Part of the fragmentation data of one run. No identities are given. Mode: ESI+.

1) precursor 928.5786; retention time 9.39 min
vs, over 50%: 928.577. m, 4 to 15%: 216.140 217.142 226.947 739.457 924.628. w, up to 4%: 158.962 218.142 235.133 294.185 362.922 506.342 713.447 723.834 740.472 850.244 863.847 925.619.

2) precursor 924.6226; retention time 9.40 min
vs, over 50%: 216.140 922.007. s, 15 to 50%: 217.142 713.450 739.459 740.450. m, 4 to 15%: 218.144 348.894 395.239 494.152 569.317 649.868 791.026 878.277 885.386 902.640 923.024 924.629.

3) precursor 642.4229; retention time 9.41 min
vs, over 50%: 642.421. s, 15 to 50%: 226.951 639.948. m, 4 to 15%: 133.085 215.121 243.151 254.142 306.914 352.915 387.197 404.830 441.875 504.819 507.132 536.339 598.404 631.451 640.448.

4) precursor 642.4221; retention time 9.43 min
vs, over 50%: 642.419. s, 15 to 50%: 640.444. m, 4 to 15%: 123.116 203.062 216.919 220.938 226.952 263.118 277.197 279.096 286.181 310.900 380.278 439.256 441.887 508.142 510.877 573.163.

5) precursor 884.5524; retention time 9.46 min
vs, over 50%: 884.553. m, 4 to 15%: 218.143 226.952 669.412. w, up to 4%: 216.140 217.145 336.951 342.183 480.546 581.781 695.435 697.451 724.234 827.552 836.805 849.709 880.575 881.585.

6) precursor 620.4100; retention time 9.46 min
vs, over 50%: 620.410. s, 15 to 50%: 340.363. m, 4 to 15%: 62.976 159.970 226.955 344.115 379.921 399.266 483.279 486.888 554.861 561.565 584.351 588.804 601.455 617.513 617.932 618.438.

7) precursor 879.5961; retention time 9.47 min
vs, over 50%: 216.142. s, 15 to 50%: 879.593. m, 4 to 15%: 217.148 218.148 226.947 270.978 362.183 447.898 473.938 572.735 649.086 653.117 669.408 695.436 698.862 745.699 812.468 876.648.

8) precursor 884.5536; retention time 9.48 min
vs, over 50%: 884.552. m, 4 to 15%: 216.140 226.949 669.418 695.430. w, up to 4%: 158.080 158.970 200.169 217.148 544.179 576.126 580.845 669.487 846.528 854.048 854.193 880.602 881.625.

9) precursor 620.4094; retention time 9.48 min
vs, over 50%: 620.405. s, 15 to 50%: 618.424. m, 4 to 15%: 177.123 226.951 313.270 315.055 340.371 352.904 451.350 498.887 514.302 540.907 556.433 585.386 605.307 617.366 617.923 618.541.

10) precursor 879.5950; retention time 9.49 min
vs, over 50%: 216.141. s, 15 to 50%: 181.046 206.846 217.146 218.137 223.133 294.936 430.920 466.538 573.212 592.834 646.862 677.808 695.440 799.121 870.972 877.508 879.594.

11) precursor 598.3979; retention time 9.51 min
vs, over 50%: 598.395. m, 4 to 15%: 133.083 206.082 210.116 217.101 226.950 243.946 333.192 362.918 453.156 489.345 498.906 507.156 551.295 562.339 595.381 595.856 596.609.

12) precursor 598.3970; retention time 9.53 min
vs, over 50%: 598.396. s, 15 to 50%: 587.415. m, 4 to 15%: 158.962 175.122 197.823 226.950 235.129 254.146 288.979 314.850 399.256 543.757 552.235 554.102 587.922 594.953 595.387 596.429.

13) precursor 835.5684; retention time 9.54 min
vs, over 50%: 216.142. s, 15 to 50%: 226.950 625.397 652.411 835.572. m, 4 to 15%: 115.050 155.097 178.937 217.144 218.134 430.912 455.264 563.959 566.884 625.263 651.416 702.871 757.861.

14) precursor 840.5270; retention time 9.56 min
vs, over 50%: 840.526. m, 4 to 15%: 226.951 566.886 625.396 651.407. w, up to 4%: 158.965 216.141 217.144 419.270 430.912 431.927 495.803 626.399 634.872 652.415 702.863 833.425 837.573.

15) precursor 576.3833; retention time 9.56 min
vs, over 50%: 576.386. s, 15 to 50%: 573.900. m, 4 to 15%: 106.950 157.083 226.952 288.959 306.893 320.009 320.864 371.154 438.364 439.176 444.867 492.556 507.134 557.776 565.880 573.410.

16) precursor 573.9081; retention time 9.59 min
vs, over 50%: 158.962 177.113 210.118 264.130 303.191 323.145 439.244 441.816 442.875 484.769 505.146 508.152 557.856 563.921 565.410 565.903 571.417 573.907.

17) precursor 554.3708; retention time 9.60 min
vs, over 50%: 554.374. m, 4 to 15%: 173.170 216.918 240.073 348.893 352.897 367.332 420.883 469.375 543.367 543.874 551.635 552.392. w, up to 4%: 117.087 306.910 460.809 487.859 551.374.

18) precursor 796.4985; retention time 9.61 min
vs, over 50%: 796.498. s, 15 to 50%: 581.362 607.377. m, 4 to 15%: 217.140 219.150 226.950 252.868 320.856 420.873 466.542 495.257 582.387 600.831 608.380 702.644 734.590 793.549 794.528.

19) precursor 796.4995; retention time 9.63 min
vs, over 50%: 796.499. m, 4 to 15%: 581.362 607.381. w, up to 4%: 216.140 217.147 226.952 277.224 334.340 530.347 540.874 582.366 583.373 608.387 712.952 727.541 736.496 792.530 793.544.

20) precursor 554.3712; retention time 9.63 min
vs, over 50%: 554.372. m, 4 to 15%: 254.149 299.186 320.692 374.849 417.237 422.871 465.816 513.328 543.376 544.876 551.904 552.395. w, up to 4%: 240.083 418.895 420.881 497.350 552.344.

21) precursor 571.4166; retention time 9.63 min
vs, over 50%: 571.419. s, 15 to 50%: 226.952. m, 4 to 15%: 131.072 159.972 174.937 288.930 289.930 293.329 296.997 362.925 434.847 474.229 501.347 518.458 530.521 531.520 536.869 565.392.

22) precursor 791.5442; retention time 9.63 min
vs, over 50%: 216.142. s, 15 to 50%: 217.145 581.365 607.384 608.394 791.540. m, 4 to 15%: 104.018 184.054 200.953 218.133 294.936 494.925 508.681 522.826 728.557 750.467 785.588 789.505.

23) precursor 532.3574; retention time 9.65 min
vs, over 50%: 532.358. s, 15 to 50%: 529.886 530.527. m, 4 to 15%: 141.163 142.169 157.083 174.033 177.115 201.930 221.128 457.309 485.080 493.328 509.754 514.794 529.316 529.371 530.375.

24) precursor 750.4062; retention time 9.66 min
vs, over 50%: 709.380. s, 15 to 50%: 226.950 710.383 711.379. m, 4 to 15%: 158.962 174.083 176.092 201.806 234.151 294.936 363.248 394.886 494.819 576.384 712.383 713.360 713.401 747.532.

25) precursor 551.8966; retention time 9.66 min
vs, over 50%: 153.052 163.111 175.132 185.071 214.153 226.963 254.279 263.122 275.115 316.069 353.098 415.278 465.301 469.233 508.549 518.068 525.299 550.341.

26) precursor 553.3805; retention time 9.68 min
vs, over 50%: 553.381. m, 4 to 15%: 133.087 193.113 214.165 226.951 268.958 286.337 327.153 494.585 508.574 540.907 542.417 543.381 543.822 550.637 551.337 551.403 551.847.

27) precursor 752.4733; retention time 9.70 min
vs, over 50%: 752.474. s, 15 to 50%: 709.381 711.384. m, 4 to 15%: 537.339 563.351 564.364 710.388 712.382. w, up to 4%: 160.076 216.140 313.165 415.278 499.505 538.353 565.357 713.378 749.505 750.413.

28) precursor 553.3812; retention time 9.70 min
vs, over 50%: 553.381. m, 4 to 15%: 226.960 248.110 266.285 337.927 338.344 360.228 445.287 453.962 488.184 488.404 518.327 523.145 530.333 550.641 551.323 551.622 551.846.

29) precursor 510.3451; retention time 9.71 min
vs, over 50%: 508.548 510.344. s, 15 to 50%: 242.925 306.895 472.874. m, 4 to 15%: 150.053 226.952 357.160 362.925 371.164 373.295 382.828 444.863 471.795 507.824 507.856 508.354 508.444.

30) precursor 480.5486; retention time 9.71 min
vs, over 50%: 480.549. m, 4 to 15%: 99.051 184.892 215.156 219.055 256.291 280.088 345.338 358.832 437.257 465.370 474.958 477.337 478.277 479.025.

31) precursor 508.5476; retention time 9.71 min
vs, over 50%: 256.267. s, 15 to 50%: 158.957 198.893 203.102 226.957 270.320 284.291 297.316 329.230 371.162 397.232 410.467 430.228 439.160 445.803 474.307 476.785 502.141.

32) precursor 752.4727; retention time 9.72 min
vs, over 50%: 752.472. s, 15 to 50%: 709.380 710.384 711.384. m, 4 to 15%: 218.137 226.951 537.337 563.352 712.382. w, up to 4%: 216.141 455.706 465.273 538.341 564.361 630.878 679.327 695.331 713.391.

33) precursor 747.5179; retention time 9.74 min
vs, over 50%: 709.380. s, 15 to 50%: 216.141 537.331 563.358 710.384 711.389. m, 4 to 15%: 97.863 185.900 200.970 226.954 228.958 386.274 420.151 693.327 710.484 711.476 745.455 745.592.

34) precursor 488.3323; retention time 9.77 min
vs, over 50%: 488.333. m, 4 to 15%: 127.147 133.092 158.829 212.955 232.124 237.111 264.926 351.202 351.817 359.265 413.276 465.151 477.328 478.349 481.145 483.150 486.360.

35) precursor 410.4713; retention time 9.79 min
vs, over 50%: 410.470. s, 15 to 50%: 166.093 214.261 241.024 301.147 329.125 357.311 370.823 385.273 408.699. m, 4 to 15%: 323.224 344.714.

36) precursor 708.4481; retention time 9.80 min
vs, over 50%: 708.447. s, 15 to 50%: 413.264 493.311. m, 4 to 15%: 226.954 414.267 494.314 519.327 520.333 705.487. w, up to 4%: 216.137 217.148 398.770 430.919 475.290 495.319 641.452 690.962 706.471.

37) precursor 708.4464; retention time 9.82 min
vs, over 50%: 708.448. s, 15 to 50%: 413.266 493.315 519.330. m, 4 to 15%: 217.151 226.948 321.152 362.937 414.270 439.143 494.328 505.889 562.830 609.107 642.426 687.963 704.592 706.479.

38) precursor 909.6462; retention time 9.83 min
vs, over 50%: 909.646. s, 15 to 50%: 226.949. m, 4 to 15%: 123.996 178.115 203.156 308.942 320.858 357.152 362.920 364.933 430.930 522.600 566.869 634.872 636.870 702.867 788.094 805.846.

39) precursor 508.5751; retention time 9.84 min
vs, over 50%: 158.959 207.098 209.170 210.118 230.928 256.259 270.313 284.295 306.907 354.075 371.165 403.286 413.267 443.818 444.820 452.132 499.869 506.575.

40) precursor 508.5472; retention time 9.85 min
vs, over 50%: 508.546. s, 15 to 50%: 465.190. m, 4 to 15%: 158.967 253.293 256.262 257.270 306.892 316.802 362.198 371.159 377.076 413.271 453.784 463.835 473.281 486.818 499.349 505.992.

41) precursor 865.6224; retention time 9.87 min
vs, over 50%: 865.626. m, 4 to 15%: 133.083 180.033 199.168 226.952 252.877 294.953 333.148 350.237 362.933 378.916 386.841 445.350 499.910 614.522 726.856 728.773 829.053.

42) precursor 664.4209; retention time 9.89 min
vs, over 50%: 664.421. s, 15 to 50%: 449.287. m, 4 to 15%: 362.923 450.286 475.303 476.304 662.446. w, up to 4%: 158.966 184.106 226.950 277.145 288.923 294.964 430.909 456.838 492.887 660.829 661.456.

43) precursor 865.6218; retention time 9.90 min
vs, over 50%: 865.621. m, 4 to 15%: 158.966 198.947 216.925 220.930 226.948 262.312 294.936 320.869 397.243 430.905 480.520 480.568 524.825 536.768 680.203 731.837 798.576.

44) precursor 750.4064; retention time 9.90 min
vs, over 50%: 709.380. s, 15 to 50%: 710.378 711.377. m, 4 to 15%: 226.957 248.750 342.194 357.235 399.248 413.261 465.228 654.333 693.358 695.344 702.803 709.201 712.379 713.387 740.969.

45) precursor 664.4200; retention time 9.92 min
vs, over 50%: 664.423. s, 15 to 50%: 226.950 449.286 661.478. m, 4 to 15%: 128.055 184.892 252.872 338.146 362.930 367.779 441.236 450.289 475.305 566.898 598.399 661.298 661.434 662.441.

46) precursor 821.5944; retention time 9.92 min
vs, over 50%: 821.590. s, 15 to 50%: 226.948 362.929 429.239. m, 4 to 15%: 225.075 242.919 278.206 379.910 413.257 430.242 430.916 442.930 449.888 473.908 477.206 671.188 786.042 818.515.

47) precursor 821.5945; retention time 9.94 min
vs, over 50%: 821.596. m, 4 to 15%: 226.950 362.936 411.080 428.352 429.238 430.242 430.910 430.949 431.241 619.395 719.722 730.638 771.889 809.732 817.627 818.644 819.421.

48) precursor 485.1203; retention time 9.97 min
vs, over 50%: 172.116. s, 15 to 50%: 116.053 439.131. m, 4 to 15%: 171.945 173.119 174.109 216.922 218.105 220.099 416.256 431.405 440.139 441.130 469.806. w, up to 4%: 51.967 118.051 316.813 424.215.

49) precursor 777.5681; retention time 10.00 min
vs, over 50%: 777.566. m, 4 to 15%: 147.116 158.967 218.103 226.951 227.956 360.341 362.919 385.239 413.264 441.340 445.175 498.904 538.239 595.778 640.752 643.743 764.823.

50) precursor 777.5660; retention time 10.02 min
vs, over 50%: 777.572. s, 15 to 50%: 371.160. m, 4 to 15%: 186.120 226.954 285.203 306.172 306.893 310.179 314.850 442.315 445.178 446.194 485.357 485.681 613.368 711.545 763.740 774.560.

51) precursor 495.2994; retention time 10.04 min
vs, over 50%: 495.301. m, 4 to 15%: 226.951 360.323. w, up to 4%: 210.191 361.321 362.928 374.699 395.729 412.655 443.772 467.958 470.065 481.253 484.507 487.679 493.262 493.346 493.566.

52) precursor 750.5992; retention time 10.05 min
vs, over 50%: 413.266 709.380. s, 15 to 50%: 414.268 710.385 711.379. m, 4 to 15%: 301.142 693.346 712.382 713.379. w, up to 4%: 171.005 302.140 361.329 431.274.

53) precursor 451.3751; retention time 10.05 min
vs, over 50%: 413.266 451.376. m, 4 to 15%: 158.965 177.157 178.979 184.892 261.025 267.869 294.940 339.333 349.793 359.209 381.296 383.171 385.174 385.237 386.200 414.266.

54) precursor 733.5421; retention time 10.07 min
vs, over 50%: 733.541. m, 4 to 15%: 220.950 226.950 238.258 242.922 305.198 346.789 352.800 362.927 393.296 395.321 399.232 430.913 512.995 549.475 550.347 636.885 731.486.

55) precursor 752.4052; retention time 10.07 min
vs, over 50%: 413.267 709.381 710.384 711.378. s, 15 to 50%: 414.269 712.381. m, 4 to 15%: 301.142 415.272 693.346 694.349 713.383. w, up to 4%: 320.856 401.195 585.825 631.432 645.532 714.349 714.386.

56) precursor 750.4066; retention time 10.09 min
vs, over 50%: 413.266 709.382 710.383 711.381. s, 15 to 50%: 712.382. m, 4 to 15%: 414.272 713.384 750.403. w, up to 4%: 226.950 301.137 415.268 521.216 631.424 693.340 694.344 695.360 709.297 710.145.

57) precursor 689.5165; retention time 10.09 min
vs, over 50%: 689.520. m, 4 to 15%: 184.044 216.135 226.960 325.217 349.325 352.146 353.181 430.924 468.777 477.198 511.464 616.428 621.438 668.572 684.009 686.407 687.307.

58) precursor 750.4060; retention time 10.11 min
vs, over 50%: 709.379. s, 15 to 50%: 413.266 710.384 711.381 712.382. m, 4 to 15%: 414.268 693.344 713.385. w, up to 4%: 226.953 714.391 746.848.

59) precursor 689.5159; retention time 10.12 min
vs, over 50%: 689.515. m, 4 to 15%: 158.960 200.956 226.948 270.978 350.158 360.326 408.880 420.886 480.259 495.231 517.190 569.321 620.535 668.482 685.961 686.436 687.515.

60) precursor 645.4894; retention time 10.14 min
vs, over 50%: 645.488. m, 4 to 15%: 204.167 220.929 226.951 242.286 305.177 308.173 308.205 320.874 392.864 430.909 442.867 468.431 603.271 641.961 643.472 643.507 643.571.

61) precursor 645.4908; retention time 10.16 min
vs, over 50%: 645.489. m, 4 to 15%: 158.964 305.170 642.920 643.422 643.483. w, up to 4%: 90.974 161.135 184.100 197.040 227.000 307.144 372.825 456.887 500.327 596.303 625.491 627.379.

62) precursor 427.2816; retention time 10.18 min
vs, over 50%: 427.283. s, 15 to 50%: 226.951. m, 4 to 15%: 158.964 360.323 361.328 424.484 425.280. w, up to 4%: 162.971 167.790 288.926 332.201 359.899 362.933 384.216 386.982 424.453 425.318 425.489.

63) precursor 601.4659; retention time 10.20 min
vs, over 50%: 601.464. s, 15 to 50%: 263.126. m, 4 to 15%: 177.110 227.032 265.134 357.160 362.945 367.291 397.219 430.906 458.148 463.205 504.530 511.275 532.600 565.364 599.415 599.885.

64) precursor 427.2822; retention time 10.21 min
vs, over 50%: 427.282. m, 4 to 15%: 226.951 424.480 425.291. w, up to 4%: 65.012 187.020 288.922 289.924 301.143 319.749 327.322 358.156 360.325 361.327 413.095 424.272 425.014 425.485.

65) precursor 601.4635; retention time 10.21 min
vs, over 50%: 601.464. s, 15 to 50%: 263.126. m, 4 to 15%: 146.109 158.963 226.953 261.156 264.127 336.929 407.364 412.861 462.455 499.913 500.897 530.379 570.290 598.396 598.909 599.386.

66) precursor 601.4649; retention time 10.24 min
vs, over 50%: 601.465. s, 15 to 50%: 263.128. m, 4 to 15%: 158.968 206.062 226.789 226.960 231.206 243.176 264.136 265.127 296.952 456.343 566.892 598.405 598.623 599.354 599.444 599.918.

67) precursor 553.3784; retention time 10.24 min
vs, over 50%: 553.382. s, 15 to 50%: 173.149 264.974 276.155 360.329 362.920 488.166 489.420 498.450 511.296 522.707 546.311 550.625 550.832 551.047 551.308 551.351 551.724.

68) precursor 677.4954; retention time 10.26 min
vs, over 50%: 677.494. m, 4 to 15%: 226.950 338.341 472.812. w, up to 4%: 176.110 184.892 199.098 200.862 252.887 359.261 463.285 473.901 482.830 609.824 669.157 674.377 675.436 675.487.

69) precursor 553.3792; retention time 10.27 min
vs, over 50%: 553.381. s, 15 to 50%: 148.018 191.116 216.143 280.907 301.143 312.211 371.160 380.790 398.894 488.324 511.022 514.564 535.118 550.632 550.884 551.347 551.416.

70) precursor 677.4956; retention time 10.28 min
vs, over 50%: 677.496. m, 4 to 15%: 226.950 540.896 675.473. w, up to 4%: 200.956 277.182 283.263 306.896 336.927 338.343 358.850 362.928 404.914 427.274 439.151 473.833 567.304 672.904.

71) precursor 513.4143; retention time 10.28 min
vs, over 50%: 513.411. m, 4 to 15%: 120.133 158.963 226.951 239.959 242.927 243.951 316.795 320.866 353.274 374.879 405.987 413.266 443.876 471.791 510.588 511.320 511.368.

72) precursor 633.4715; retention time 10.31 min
vs, over 50%: 633.471. s, 15 to 50%: 158.965 226.950 362.926 430.913. m, 4 to 15%: 220.932 226.989 232.124 235.129 246.123 365.899 411.987 498.905 531.579 565.159 585.564 599.860 631.444.

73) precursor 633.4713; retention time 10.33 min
vs, over 50%: 633.469. s, 15 to 50%: 158.965 226.951 362.925. m, 4 to 15%: 200.098 294.935 430.914 631.437. w, up to 4%: 123.941 200.157 243.126 273.841 287.138 419.293 427.268 498.894 598.411 622.428.

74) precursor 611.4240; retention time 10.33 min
vs, over 50%: 611.422. m, 4 to 15%: 115.141 301.727 608.938. w, up to 4%: 105.938 158.959 225.083 227.889 229.092 255.228 277.174 321.872 474.834 530.142 573.334 579.861 608.747 609.446.

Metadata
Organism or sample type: Cyanobacteria
Acquired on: maXis
Preparation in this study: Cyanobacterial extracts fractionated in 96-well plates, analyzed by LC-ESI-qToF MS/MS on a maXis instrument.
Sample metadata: method: LC-ESI-qToF MS/MS, maXis
Project: Cyanobacteria
Repository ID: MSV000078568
